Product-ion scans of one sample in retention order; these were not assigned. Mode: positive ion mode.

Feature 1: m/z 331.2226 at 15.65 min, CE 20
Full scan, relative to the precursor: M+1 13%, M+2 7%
large (over 50%):
58.0727 132.9864 186.2370 331.2250
medium (15 to 50%):
322.3500

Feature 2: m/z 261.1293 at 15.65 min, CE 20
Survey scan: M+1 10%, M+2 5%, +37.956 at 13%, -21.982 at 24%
large (over 50%):
56.9419 261.1309
medium (15 to 50%):
170.1535
small (up to 15%):
92.1009 117.8945 255.1803

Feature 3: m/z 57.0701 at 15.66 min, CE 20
large (over 50%):
53.6648 55.1861

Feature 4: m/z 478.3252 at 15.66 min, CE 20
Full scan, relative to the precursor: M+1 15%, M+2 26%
large (over 50%):
44.0504 114.1161 155.0108 164.9210 174.9071 251.0425 283.2842 302.2430
medium (15 to 50%):
115.1022 246.9128 335.9452 407.4095 425.7388

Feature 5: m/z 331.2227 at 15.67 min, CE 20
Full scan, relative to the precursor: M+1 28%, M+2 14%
large (over 50%):
331.2195
medium (15 to 50%):
57.0698 193.1224 205.1566 231.1061
small (up to 15%):
106.9294

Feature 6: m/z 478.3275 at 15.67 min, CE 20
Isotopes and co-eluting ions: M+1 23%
large (over 50%):
71.0714 112.0751 163.0125 172.1080 185.0076 308.2927 340.2056 366.1369 371.2641 456.1968 478.3273
medium (15 to 50%):
238.7620 259.0514 265.9700 337.2744 339.2892

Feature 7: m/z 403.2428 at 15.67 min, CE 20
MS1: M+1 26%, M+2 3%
large (over 50%):
403.2437
medium (15 to 50%):
43.0536 71.0492 105.0816 116.9834 123.1188 124.9899 166.0633 184.0740 219.0793 262.2634 324.1554 358.1658 384.4044
small (up to 15%):
83.0866

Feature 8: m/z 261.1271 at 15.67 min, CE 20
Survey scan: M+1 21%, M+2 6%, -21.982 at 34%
large (over 50%):
214.1564 261.1278
medium (15 to 50%):
127.0065

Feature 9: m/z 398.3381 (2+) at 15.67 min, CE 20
large (over 50%):
45.0332 184.0724
medium (15 to 50%):
43.0538 57.0717 69.0699 152.0158 165.0894 264.2678
small (up to 15%):
43.0629 177.9160 220.1204 222.8641 250.2510 263.2600 269.0265 283.0319 371.2399 392.2434

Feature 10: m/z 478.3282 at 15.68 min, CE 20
large (over 50%):
41.0388 83.0855 102.0459 184.0689 216.0607 247.2409 302.0601 311.1250 340.2917 354.2026 478.3318
medium (15 to 50%):
185.1663 474.1720

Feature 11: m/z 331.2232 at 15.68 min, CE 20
large (over 50%):
276.8717 331.2227
medium (15 to 50%):
225.1615
small (up to 15%):
59.0230 73.9029 155.9100 173.9693

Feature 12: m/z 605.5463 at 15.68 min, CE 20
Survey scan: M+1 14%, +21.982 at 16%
large (over 50%):
91.0540 226.9444 340.2882 605.5458
medium (15 to 50%):
510.0663 559.0057 590.4838 603.5275
small (up to 15%):
56.0476 140.8437 336.1382 445.4254 481.0534 486.9871 557.1854

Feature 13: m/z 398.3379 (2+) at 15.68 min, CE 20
large (over 50%):
43.0537 184.0723
medium (15 to 50%):
45.0323 264.2672
small (up to 15%):
57.0702 60.0443 60.0796 82.0669 167.1747 249.2400 262.2536 265.1911 265.2713 294.0428 297.2791 319.1912 400.2830 503.4913

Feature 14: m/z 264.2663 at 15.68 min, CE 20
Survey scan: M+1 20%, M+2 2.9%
large (over 50%):
43.0176 129.9267
medium (15 to 50%):
41.4792 59.2345 228.9512

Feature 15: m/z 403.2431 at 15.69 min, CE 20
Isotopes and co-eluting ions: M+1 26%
large (over 50%):
403.2424
medium (15 to 50%):
55.0544 119.0731 133.9610 166.0027 166.0616 169.0071 182.1165 184.0730 185.0590 219.0744 283.2575 289.1577 292.1956 316.0437 322.1237 324.1557 371.7256

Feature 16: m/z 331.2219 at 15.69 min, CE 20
large (over 50%):
55.0507 236.2359 288.1958
medium (15 to 50%):
110.0364 317.9909

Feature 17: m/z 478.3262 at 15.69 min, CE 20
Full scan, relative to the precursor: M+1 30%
large (over 50%):
146.9907 363.1628 448.3034 478.3234
medium (15 to 50%):
400.3909 427.0056 454.5238 459.8943 460.2498 461.2026

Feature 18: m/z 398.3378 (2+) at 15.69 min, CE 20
large (over 50%):
184.0719 264.2678
medium (15 to 50%):
43.0552 55.0541 57.0689 69.0694 71.0859 93.0682 105.0684 124.9979 174.9807 265.2712 368.3825
small (up to 15%):
41.0392 45.0322 86.0962 98.9838 176.0087

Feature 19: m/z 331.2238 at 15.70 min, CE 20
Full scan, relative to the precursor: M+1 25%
large (over 50%):
57.0700 331.2256
medium (15 to 50%):
131.0055 177.0107 243.0756
small (up to 15%):
124.0044 148.8521

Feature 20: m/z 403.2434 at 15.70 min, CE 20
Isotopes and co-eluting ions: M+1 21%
large (over 50%):
107.0821 124.9988 186.0759 354.1563 403.2434
medium (15 to 50%):
57.0691 69.0682 71.0704 200.9522 264.2660 270.8548 295.1595 336.1263 385.1711
small (up to 15%):
82.0271

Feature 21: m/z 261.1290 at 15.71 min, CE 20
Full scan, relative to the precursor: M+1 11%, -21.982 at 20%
large (over 50%):
43.0168 43.0538
medium (15 to 50%):
228.8205

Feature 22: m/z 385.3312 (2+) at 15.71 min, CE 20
large (over 50%):
184.0726 264.2658
medium (15 to 50%):
43.0544 46.0369 57.0701 60.0808 82.0659 86.0950 104.1071 158.1059 210.0411 234.2205 265.2698
small (up to 15%):
114.1346 184.8852 400.1573 430.3057 568.5202

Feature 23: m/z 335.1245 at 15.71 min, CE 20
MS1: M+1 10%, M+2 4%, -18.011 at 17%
large (over 50%):
93.0689 123.1152 335.1227
medium (15 to 50%):
184.0728 250.2533 279.1950

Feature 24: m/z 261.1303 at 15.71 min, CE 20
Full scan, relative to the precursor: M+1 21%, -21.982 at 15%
large (over 50%):
42.0408
medium (15 to 50%):
261.1327
small (up to 15%):
91.0061

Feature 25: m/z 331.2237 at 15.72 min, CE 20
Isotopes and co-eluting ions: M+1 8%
large (over 50%):
43.0538 331.2241
medium (15 to 50%):
96.9939 253.1128 264.2687
small (up to 15%):
237.8885 300.6714

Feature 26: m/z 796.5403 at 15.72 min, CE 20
large (over 50%):
184.0730
small (up to 15%):
42.9250 55.0541 86.0961 146.9808 166.0599 543.4887 780.5471 781.5562 785.6356 794.5633 794.6051

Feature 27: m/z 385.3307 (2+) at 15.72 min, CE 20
large (over 50%):
124.9989 184.0728 262.2529
medium (15 to 50%):
57.0701 264.2665 303.7429
small (up to 15%):
41.0261 43.0539 58.0741 71.0858 125.0112 135.1153 139.1103 194.1859 267.2870 387.2194 430.6096 568.5544

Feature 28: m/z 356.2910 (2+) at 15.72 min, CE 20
large (over 50%):
184.0722
medium (15 to 50%):
42.0410 45.0325 55.0533 57.0690 73.0270 135.1156 138.5307 242.7439 262.2536 263.2551 264.2607 282.8054 356.2893
small (up to 15%):
59.2636 84.3710 201.8244 358.1933

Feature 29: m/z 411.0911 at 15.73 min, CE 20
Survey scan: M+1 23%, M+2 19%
large (over 50%):
411.0918
medium (15 to 50%):
45.0345 142.9373 156.0199 184.0712 185.0723 186.0116 189.0142 220.9759 279.8020 293.1458 367.1212 409.2902
small (up to 15%):
153.1746 207.1016 241.9872 296.7543 371.1631

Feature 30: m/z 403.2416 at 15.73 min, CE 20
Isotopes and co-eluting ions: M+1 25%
large (over 50%):
169.9970 242.0391 283.2630 305.2342 375.2703 403.2442
medium (15 to 50%):
178.1229 242.9954 264.2722 392.2236
small (up to 15%):
132.1374 171.9869 306.1248 368.1247

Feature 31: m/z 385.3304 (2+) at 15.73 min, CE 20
large (over 50%):
125.0000 184.0714 264.2661 343.2884
medium (15 to 50%):
60.0816 98.9823 166.0613 184.0959 186.0766 237.1364 240.0534 247.0458 262.2523 287.1326
small (up to 15%):
57.6348 265.1185 405.1918 423.2837

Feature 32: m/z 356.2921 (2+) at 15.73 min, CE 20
large (over 50%):
45.0340 184.0725
medium (15 to 50%):
60.0808 69.0693 71.0861 93.0673 125.0000 262.2504 296.1939
small (up to 15%):
43.8359 142.6589 238.3735 308.0142 337.1836 342.0046

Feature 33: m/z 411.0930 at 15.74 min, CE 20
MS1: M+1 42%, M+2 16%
large (over 50%):
142.9379 184.0687 411.0925
medium (15 to 50%):
43.0549 81.0717 89.0559 121.0628 162.9461 216.9188 245.1053
small (up to 15%):
51.0033 215.1786 348.3118 382.0012

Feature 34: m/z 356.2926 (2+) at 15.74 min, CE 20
large (over 50%):
184.0731 262.2517
medium (15 to 50%):
53.0017 55.0544 57.0697 67.0540 69.0693 71.0727 71.0858 96.0801 135.1028 263.2519 284.2954 299.1881 337.1076 358.1521 437.1816
small (up to 15%):
340.2680

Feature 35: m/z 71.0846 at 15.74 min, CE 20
large (over 50%):
54.5214 59.1088

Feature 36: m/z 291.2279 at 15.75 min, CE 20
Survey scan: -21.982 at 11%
large (over 50%):
134.2016 136.0820
medium (15 to 50%):
103.3613 251.4232

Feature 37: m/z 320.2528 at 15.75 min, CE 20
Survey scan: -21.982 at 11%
large (over 50%):
320.2551
medium (15 to 50%):
69.0688 184.0728 237.0917
small (up to 15%):
303.8411 313.9566 318.2981

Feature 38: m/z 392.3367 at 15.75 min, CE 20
large (over 50%):
184.0728
medium (15 to 50%):
44.0539 124.9990 155.0093 264.2659
small (up to 15%):
43.0549 46.0368 55.0539 67.0590 149.0231 169.0646 199.1889 208.0346 239.2328 250.2551 300.0618 333.2170 349.7414

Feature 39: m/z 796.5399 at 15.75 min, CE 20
large (over 50%):
184.0729
medium (15 to 50%):
124.9985
small (up to 15%):
146.9810 185.0737 758.5651 780.5482 782.5651 794.5724 796.5352

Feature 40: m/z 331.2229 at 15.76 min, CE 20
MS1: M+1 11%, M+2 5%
large (over 50%):
128.0627 233.2231 331.2201
medium (15 to 50%):
232.9952

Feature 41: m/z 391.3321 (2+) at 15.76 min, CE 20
large (over 50%):
45.0327 55.0541 71.0852 184.0727
medium (15 to 50%):
41.0388 43.0538 53.0391 57.0711 58.0739 60.0795 67.0555 141.0694 155.0090 180.1719 262.2466 303.2091 332.2220 393.2027

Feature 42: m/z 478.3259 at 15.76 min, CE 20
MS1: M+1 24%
large (over 50%):
57.0691 98.9827 142.9370 174.0083 184.0712 262.1522 283.2602 308.2933 461.2467
medium (15 to 50%):
175.0863 202.1204 478.3268

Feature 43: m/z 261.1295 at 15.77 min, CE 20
large (over 50%):
109.1016 261.1317
small (up to 15%):
164.9754

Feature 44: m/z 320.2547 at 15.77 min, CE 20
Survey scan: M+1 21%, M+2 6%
large (over 50%):
320.2548
medium (15 to 50%):
55.0543
small (up to 15%):
299.7074

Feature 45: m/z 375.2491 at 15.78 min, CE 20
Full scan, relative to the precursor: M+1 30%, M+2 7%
large (over 50%):
375.2482
small (up to 15%):
43.0648 150.1012 256.3016 264.2663 315.1891

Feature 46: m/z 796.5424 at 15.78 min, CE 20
large (over 50%):
184.0725
small (up to 15%):
185.0739 613.4798 778.5272 780.5518

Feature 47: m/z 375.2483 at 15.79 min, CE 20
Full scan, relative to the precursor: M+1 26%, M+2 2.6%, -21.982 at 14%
large (over 50%):
375.2485
small (up to 15%):
65.0437 129.0681 184.0753 296.1234

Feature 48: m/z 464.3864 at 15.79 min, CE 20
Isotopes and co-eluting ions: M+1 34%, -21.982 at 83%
large (over 50%):
464.3899
small (up to 15%):
77.8899 110.0696 131.0469 186.0831 250.0594 264.2629 322.2420 403.0777 421.2840 425.0840 426.2899 431.2438

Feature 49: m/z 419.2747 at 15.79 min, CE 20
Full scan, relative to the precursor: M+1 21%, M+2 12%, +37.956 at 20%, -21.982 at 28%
large (over 50%):
419.2737
medium (15 to 50%):
98.9836 155.0106
small (up to 15%):
43.0537 58.0657 257.7729 335.1706

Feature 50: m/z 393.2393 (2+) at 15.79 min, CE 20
large (over 50%):
43.0539 184.0722
medium (15 to 50%):
55.0549 57.0697 60.0802 185.0745 207.6056 236.2340 262.2520 264.2678
small (up to 15%):
41.0387 86.0977 95.0855 166.0612 195.1706 221.5864 237.2372 430.3033

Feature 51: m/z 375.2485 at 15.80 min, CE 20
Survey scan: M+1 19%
large (over 50%):
375.2507
medium (15 to 50%):
41.0388
small (up to 15%):
55.0533 64.9778 119.0867 155.0670 271.8284 272.2769 277.0901 313.7673 357.2363

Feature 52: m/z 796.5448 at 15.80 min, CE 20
large (over 50%):
184.0723
small (up to 15%):
157.1011 185.0776 611.4659 613.4782 652.5991 780.5416 781.5509 781.6190 793.6685 796.5397

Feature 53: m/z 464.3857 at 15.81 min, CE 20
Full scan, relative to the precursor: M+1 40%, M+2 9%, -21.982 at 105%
large (over 50%):
464.3866
small (up to 15%):
83.9860 156.0711 184.0739 206.9611 207.0308 222.0128 274.9858 283.3128 292.3007 306.9719 366.0986 441.2688 449.2049

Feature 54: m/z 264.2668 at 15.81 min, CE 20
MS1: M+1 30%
large (over 50%):
135.1188 149.0935 264.2704
small (up to 15%):
166.1484

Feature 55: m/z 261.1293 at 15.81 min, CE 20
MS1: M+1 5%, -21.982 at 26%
large (over 50%):
61.0393 91.0523 261.1284
medium (15 to 50%):
41.0401 121.0136

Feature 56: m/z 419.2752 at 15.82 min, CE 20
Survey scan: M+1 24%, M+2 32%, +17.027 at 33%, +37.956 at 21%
large (over 50%):
419.2748
small (up to 15%):
43.0545 55.0702 149.0223 167.0145 184.0734 239.9921 251.1068 255.0719 265.2534 267.2666 292.2015 292.3007 337.1673 377.2241 410.3048

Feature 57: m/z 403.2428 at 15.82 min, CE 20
large (over 50%):
53.0389 55.0543 56.0486 96.0872 124.9996 159.0998 184.0710 223.0708 224.0335 275.9955 277.2066 322.1442 403.2435
medium (15 to 50%):
168.9928 169.0317 200.0334 278.1065 293.1908

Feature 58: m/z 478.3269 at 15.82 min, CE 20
large (over 50%):
41.0411 45.0333 112.9887 164.9171 216.9250 238.2154 300.1927 331.1394 368.7676 417.2205 478.3253
medium (15 to 50%):
303.9201 435.4442

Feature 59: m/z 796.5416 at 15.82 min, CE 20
large (over 50%):
184.0724
small (up to 15%):
91.0663 146.9822 185.0766 186.0764 210.9280 613.4766 667.4780 751.5740 780.5529 781.5527 794.5472 796.5389

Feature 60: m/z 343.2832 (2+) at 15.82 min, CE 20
large (over 50%):
184.0721 264.2671
medium (15 to 50%):
45.0347 55.0540 57.0690 58.0740 82.0638 125.0000 265.2678
small (up to 15%):
43.0545 65.0422 79.0536 83.0843 86.0960 130.0856 185.0734 222.2325 256.2634

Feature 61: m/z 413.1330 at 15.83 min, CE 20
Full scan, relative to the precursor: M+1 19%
large (over 50%):
57.0710 69.0704 109.0990 142.9365 152.9837 159.1170 184.0711 189.1614 351.1426
medium (15 to 50%):
63.0626 157.9962 185.1348 228.9144 230.8817 300.9140 314.2756 378.2045

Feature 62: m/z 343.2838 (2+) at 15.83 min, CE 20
large (over 50%):
184.0723 264.2660
medium (15 to 50%):
43.0541 45.0329 57.0704 60.0801 71.0860 98.9841 124.9987 236.2352
small (up to 15%):
44.0601 67.0540 95.0858 121.0124 166.0629 219.1723 256.2635 345.1532

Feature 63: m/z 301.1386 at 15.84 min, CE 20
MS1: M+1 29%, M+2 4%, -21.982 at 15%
large (over 50%):
45.0376 70.0630 217.0868 240.2263
medium (15 to 50%):
233.1537 301.1405
small (up to 15%):
57.0558 91.8597

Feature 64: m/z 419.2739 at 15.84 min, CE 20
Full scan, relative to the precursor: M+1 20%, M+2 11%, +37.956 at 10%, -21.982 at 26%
large (over 50%):
419.2772
medium (15 to 50%):
41.0393 57.0699 155.0069
small (up to 15%):
117.0836 124.9975 127.0033 189.1554 204.9765 383.3280

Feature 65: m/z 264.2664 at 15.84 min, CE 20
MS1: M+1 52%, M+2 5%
large (over 50%):
57.0701 264.2654
medium (15 to 50%):
164.0561 244.2920

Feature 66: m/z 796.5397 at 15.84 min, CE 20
large (over 50%):
184.0722
small (up to 15%):
43.0546 57.0691 83.0495 146.9829 185.0765 213.1615 519.4877 544.5000 577.5107 780.5469 781.5505 782.5587 785.5939 786.5950 794.5535 794.6080 796.5513

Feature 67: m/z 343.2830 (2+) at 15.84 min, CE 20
large (over 50%):
184.0729 264.2676
medium (15 to 50%):
43.0550 57.0697 71.0726 95.1148 125.0003
small (up to 15%):
41.0398 45.0326 56.0497 71.0860 86.1034 121.0153 131.0824 165.1650 236.2354 262.2532 265.2658

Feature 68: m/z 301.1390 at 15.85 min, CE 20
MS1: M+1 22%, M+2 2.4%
large (over 50%):
45.0334 169.0660 301.1391
medium (15 to 50%):
91.0541

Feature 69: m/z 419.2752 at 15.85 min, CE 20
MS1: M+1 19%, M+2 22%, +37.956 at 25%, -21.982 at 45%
large (over 50%):
419.2724
medium (15 to 50%):
69.0704 71.0727 184.0729 265.0707 280.1866 371.7643
small (up to 15%):
41.0382 55.9523 91.0559 185.9949 196.1776 268.0893 325.7055 403.2451

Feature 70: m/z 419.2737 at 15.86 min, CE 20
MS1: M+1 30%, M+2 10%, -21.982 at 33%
large (over 50%):
419.2731
medium (15 to 50%):
155.0084 163.0033 337.1651
small (up to 15%):
57.0703 81.0694 135.1154 151.1501 184.0713 195.0671 235.0608 267.2692 279.2455 303.2164 384.7554

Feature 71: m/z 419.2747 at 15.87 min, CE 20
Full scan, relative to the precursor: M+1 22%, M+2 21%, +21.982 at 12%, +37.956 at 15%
large (over 50%):
419.2743
medium (15 to 50%):
57.0694
small (up to 15%):
44.0508 48.9973 55.0551 56.0478 91.1020 102.9498 170.9985 174.0193 201.0063 203.1038 251.1218 292.3012 293.1324 334.1646

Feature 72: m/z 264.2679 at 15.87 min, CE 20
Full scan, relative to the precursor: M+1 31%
large (over 50%):
65.0385 67.0541 130.0487
medium (15 to 50%):
43.4506 154.6389

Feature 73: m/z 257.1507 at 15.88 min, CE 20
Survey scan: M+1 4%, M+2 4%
large (over 50%):
97.9373 257.1494
medium (15 to 50%):
47.4930

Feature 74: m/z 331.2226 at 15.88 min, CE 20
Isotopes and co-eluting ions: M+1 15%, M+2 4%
large (over 50%):
87.0453 331.2235
medium (15 to 50%):
121.0092 209.1014 313.2135
small (up to 15%):
83.0753 295.8885

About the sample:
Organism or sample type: Homo sapiens
Instrument: Bruker TIMS tof MS
Material: urine
Extract: FASP residue (concentrate)
This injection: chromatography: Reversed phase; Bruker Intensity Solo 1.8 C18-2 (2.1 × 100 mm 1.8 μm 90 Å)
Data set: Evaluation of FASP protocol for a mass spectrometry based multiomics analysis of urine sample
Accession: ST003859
